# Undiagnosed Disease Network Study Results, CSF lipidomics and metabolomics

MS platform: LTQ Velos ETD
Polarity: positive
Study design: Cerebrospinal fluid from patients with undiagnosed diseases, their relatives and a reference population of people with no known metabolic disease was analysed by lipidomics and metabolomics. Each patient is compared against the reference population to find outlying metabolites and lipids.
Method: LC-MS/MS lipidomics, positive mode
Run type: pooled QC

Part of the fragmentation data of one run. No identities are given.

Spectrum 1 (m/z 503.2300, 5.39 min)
> 50 %: 503.2334
15–50 %: 447.1713,217.0996
≤ 15 %: 391.1075,371.1997,353.1888,315.1370,297.1260

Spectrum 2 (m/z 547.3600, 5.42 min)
> 50 %: 530.4449,529.4390,487.2196
15–50 %: 541.0580,503.2859,489.3057,488.4388
≤ 15 %: 539.0207,538.1865,528.5596,520.1623,515.2318,512.3756,511.4075,504.1132,501.1820,499.1986,491.2484,485.2784,472.5344,470.3713,469.6925,459.3247,449.1820,431.3637,427.2730,417.2153,387.1142,357.1120,355.2621,350.3623,283.0713,273.8257,271.0838,239.1027,223.1520

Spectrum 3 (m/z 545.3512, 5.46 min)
> 50 %: 536.9123,527.3875,409.1690,272.3003
15–50 %: 528.1724,519.1111,502.3583,489.3767,485.0772,468.5227,459.4978,457.0819,453.3382,447.3401,445.2075,416.2541,413.4163,397.1058,385.1757,361.2654,355.2573,298.2543,264.9988
≤ 15 %: 515.5222,513.3354,510.5102,503.1934,482.0960,403.3711,399.3951,389.3356,345.0786,335.3981,327.3251,312.1567,253.2829

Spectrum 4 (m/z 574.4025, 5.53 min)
> 50 %: 557.3017,556.4132,542.2872
15–50 %: 565.2954,555.7197,539.3577,497.3446
≤ 15 %: 566.1151,558.4667,548.7973,538.4474,531.2175,530.2745,521.4084,518.2932,516.2904,514.2720,513.3539,512.2820,504.2795,502.6892,500.3054,498.4411,488.1595,487.2773,480.9168,471.2852,441.2105,416.3757,369.2954,339.0188,285.0966,274.1822,237.1826,179.1138,138.1224

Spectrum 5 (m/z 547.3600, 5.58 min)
> 50 %: 538.2502,530.3691,529.3661,487.2462
15–50 %: 538.9579,488.3270
≤ 15 %: 541.2188,528.4910,515.3369,511.4519,503.2635,500.5159,499.4467,493.7561,489.2962,475.8260,474.9233,473.1426,465.3685,459.3689,445.3804,443.2404,431.3530,417.2143,415.2759,403.2963,397.1671,359.2498,349.3804,225.1302,139.1086

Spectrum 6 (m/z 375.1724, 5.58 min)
> 50 %: 375.1736,319.1104
15–50 %: 263.0477

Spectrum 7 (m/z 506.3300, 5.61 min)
> 50 %: 489.3056,433.2423,377.1795,376.1763
15–50 %: 432.2392
≤ 15 %: 501.4973,488.9509,431.2155,420.7513,385.0801,375.1746,320.1139,319.0998,229.1055,126.1008,124.1122,117.0587,98.9975

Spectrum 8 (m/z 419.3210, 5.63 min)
> 50 %: 209.1228,192.0961,191.0901
15–50 %: 163.1172,162.1110
≤ 15 %: 373.3162,372.3102,208.1166,191.1120,190.0839,150.0858,149.0795,134.0906,133.0844

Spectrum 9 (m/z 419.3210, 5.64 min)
> 50 %: 209.1111
15–50 %: 401.3094,400.3281
≤ 15 %: 373.3065,372.3187,208.1394,192.1197,191.1037,190.0705,163.1161,162.1216

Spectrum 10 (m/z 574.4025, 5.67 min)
> 50 %: 557.4479,556.5223
15–50 %: 542.4556
≤ 15 %: 565.5425,559.3834,555.5884,541.6111,539.3899,524.6744,520.5304,516.3019,514.3807,497.4597,488.3281,487.3993,467.1629,442.5182,437.3579,417.1749,416.2813,415.2953,400.4379,353.7922,341.2502,286.2567

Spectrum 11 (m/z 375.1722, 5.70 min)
> 50 %: 375.1735,319.1104
15–50 %: 263.0476

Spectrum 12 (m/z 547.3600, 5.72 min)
> 50 %: 538.1941
15–50 %: 538.8639,530.4730,529.3156,487.2716
≤ 15 %: 489.2650,488.2898,475.9015,475.1332

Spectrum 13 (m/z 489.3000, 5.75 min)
> 50 %: 377.1793,376.1766
15–50 %: 433.2428
≤ 15 %: 432.2375,429.2629,375.1744,337.8721,321.1155,320.1137,319.1107,295.8672,224.9335,206.2258,134.9875,125.0498,99.8502,91.9174

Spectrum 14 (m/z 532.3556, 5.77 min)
> 50 %: 487.2932
15–50 %: 515.3754,431.2142

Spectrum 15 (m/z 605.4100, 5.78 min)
> 50 %: 547.3301
15–50 %: 546.3411
≤ 15 %: 587.2676,545.1504

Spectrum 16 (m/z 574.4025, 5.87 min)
> 50 %: 557.4301,556.4700
15–50 %: 542.3327,539.2320,515.3043,497.3966,487.3858,452.4090
≤ 15 %: 565.6077,562.7685,555.6367,546.5253,538.3230,529.0526,518.0744,514.3536,511.1579,498.4187,496.6522,488.3950,479.2137,467.1073,453.4402,451.4518,444.2814,437.9654,421.1208,420.4311,419.4154,383.3064,344.2240,335.2164,323.2175,292.1451,290.9296,285.1681

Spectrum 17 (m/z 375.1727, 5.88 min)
> 50 %: 375.1736,319.1104
15–50 %: 263.0477
≤ 15 %: 320.1145

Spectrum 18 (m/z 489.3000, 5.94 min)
> 50 %: 433.2093
15–50 %: 472.3285,471.3158,432.2462
≤ 15 %: 433.8148,431.2628,377.1579,376.1784

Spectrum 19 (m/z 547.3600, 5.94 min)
> 50 %: 538.4216,487.2527
15–50 %: 530.3996,529.3819,488.2810
≤ 15 %: 475.3270,473.5500,459.4826,431.2613,313.1980

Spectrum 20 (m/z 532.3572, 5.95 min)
> 50 %: 515.3061,487.2788
15–50 %: 431.2230
≤ 15 %: 516.0342,487.9467

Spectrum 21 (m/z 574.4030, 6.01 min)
> 50 %: 481.2988
15–50 %: 557.3340,556.4313
≤ 15 %: 565.8121,564.6234,559.1815,555.3448,542.3354,539.2856,531.2771,530.3781,529.0204,516.3940,515.2487,514.3055,507.6157,501.7229,499.2789,498.2521,497.2883,488.1739,487.1705,482.2895,472.7947,469.4373,466.9538,429.4463,403.3664,389.3887,387.1979,384.4124,353.3685,299.3188,296.1275,259.1729,187.1716

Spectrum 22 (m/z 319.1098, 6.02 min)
> 50 %: 263.0669
≤ 15 %: 301.2242

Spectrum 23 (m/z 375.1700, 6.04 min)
> 50 %: 375.1732,319.1101
15–50 %: 263.0474

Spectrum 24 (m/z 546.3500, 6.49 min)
> 50 %: 529.3425,528.3770,184.0818
15–50 %: 527.3849,185.0490
≤ 15 %: 526.3790,186.0506

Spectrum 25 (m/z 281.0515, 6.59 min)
> 50 %: 281.0489
≤ 15 %: 267.9572,267.0430,264.2503,263.2112,253.2278,245.2347,239.1506,237.2267,235.2602,225.0585,223.0881,221.1102,219.1924,217.1497,208.8657,207.1378,206.2407,205.1424,193.1066,185.1490,180.1814,163.2113,155.1217,149.0060,137.1754,125.1488,111.1400

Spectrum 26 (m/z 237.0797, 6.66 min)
> 50 %: 219.1388
15–50 %: 179.1215,104.0733
≤ 15 %: 220.1718,218.2086,209.0689,201.1720,195.1250,191.1817,181.0985,177.1363,175.1178,173.2154,167.2167,163.1066,161.0951,159.1312,153.1076,149.1475,137.0981,135.1308,125.1310,123.1273,111.1306,109.1076,105.1117

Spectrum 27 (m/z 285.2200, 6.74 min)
> 50 %: 267.1968,243.1735
15–50 %: 257.2434,229.1703,227.1461,225.1254,215.1418,187.1440,163.1135,161.0799,135.0682
≤ 15 %: 267.9015,241.0772,239.2330,213.1454,211.1320,205.1793,203.1441,201.1452,199.1584,197.1505,191.1919,189.2234,177.1295,175.1251,173.0603,159.1806,151.1825,149.1822,147.0371,137.1760,133.1141,123.0629,121.0723,109.0683,95.0781

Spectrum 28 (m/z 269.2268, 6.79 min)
> 50 %: 227.1970,213.1471,199.1386
15–50 %: 241.1935,187.1882,185.1781,173.1661,171.1846,159.1077
≤ 15 %: 251.1829,233.2529,209.2038,189.2079,175.1458,163.1969,161.1640,157.1856,149.1366,147.1895,145.1326,143.1571,133.1115,131.0600,121.1291,119.1049,109.1222

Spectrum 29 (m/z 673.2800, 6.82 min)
> 50 %: 617.2211,561.1589
15–50 %: 673.2842,387.1504
≤ 15 %: 505.0960,331.0871,198.9930

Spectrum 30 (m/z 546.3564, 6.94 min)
> 50 %: 528.3140,184.0228
≤ 15 %: 529.3159

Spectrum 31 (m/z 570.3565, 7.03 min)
> 50 %: 552.3250,184.0609
15–50 %: 553.3701
≤ 15 %: 510.2909,371.1449

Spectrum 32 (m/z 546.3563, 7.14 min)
> 50 %: 529.3445,528.3458
15–50 %: 184.0351
≤ 15 %: 511.2494,490.2519,488.2356,486.3120,469.2429

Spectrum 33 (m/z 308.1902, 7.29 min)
> 50 %: 290.2561,267.1745
15–50 %: 308.1885,285.0793,218.1483,176.1296
≤ 15 %: 291.2766,289.3187,272.2058,208.2397,171.1588,129.0724,102.1160

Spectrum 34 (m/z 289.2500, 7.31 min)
> 50 %: 271.2897
≤ 15 %: 289.2466,245.2488,231.2451,229.2489,217.1882,215.1903,201.1972,193.2206,187.1899,149.1490

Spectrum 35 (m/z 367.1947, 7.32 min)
> 50 %: 326.1174
15–50 %: 349.2010
≤ 15 %: 350.1075,335.2278,331.2609,323.2296,321.2133,309.2057,307.1149,305.2631,279.2493,277.1221,267.2206,265.1920,253.1518,237.1404,223.0836,209.1661,183.1266,137.1231,122.9605

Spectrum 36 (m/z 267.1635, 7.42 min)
> 50 %: 249.1649
15–50 %: 240.2159,231.2592,225.1433,221.1969,211.1698,209.0828,207.1313,203.2137,183.0970,169.0582,123.1189
≤ 15 %: 250.0989,239.2658,235.2192,223.2590,195.2402,193.2205,185.1558,171.0956,167.1397,165.1183,163.1394,161.1920,153.1115,151.1516,139.1849,137.1244,125.1159,121.1380,111.1351,109.0800,97.1119,95.1297,83.1146,81.1175

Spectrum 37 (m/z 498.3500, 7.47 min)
> 50 %: 184.0738
15–50 %: 186.0782,185.0774,104.1071
≤ 15 %: 480.3372,125.0000,106.1109,105.1103

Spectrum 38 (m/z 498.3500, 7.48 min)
> 50 %: 480.3150
15–50 %: 479.3479,184.0480
≤ 15 %: 489.8223,481.2530,478.3452,186.0276,185.0453,105.0758,104.0657

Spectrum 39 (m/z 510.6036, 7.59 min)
> 50 %: 210.1292,192.0963
15–50 %: 193.1023,191.0902,164.1234,163.1173
≤ 15 %: 211.1338,209.1231,192.1167,191.1119,184.0739,162.1111,150.0856,134.0907,133.0844

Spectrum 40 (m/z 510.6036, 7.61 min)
> 50 %: 492.5984,210.1118
15–50 %: 192.0979,191.0849
≤ 15 %: 493.4402,490.5745,462.6568,412.2766,211.1219,209.2180,193.1264,184.1000,164.1906,163.1418,162.1167,150.1181
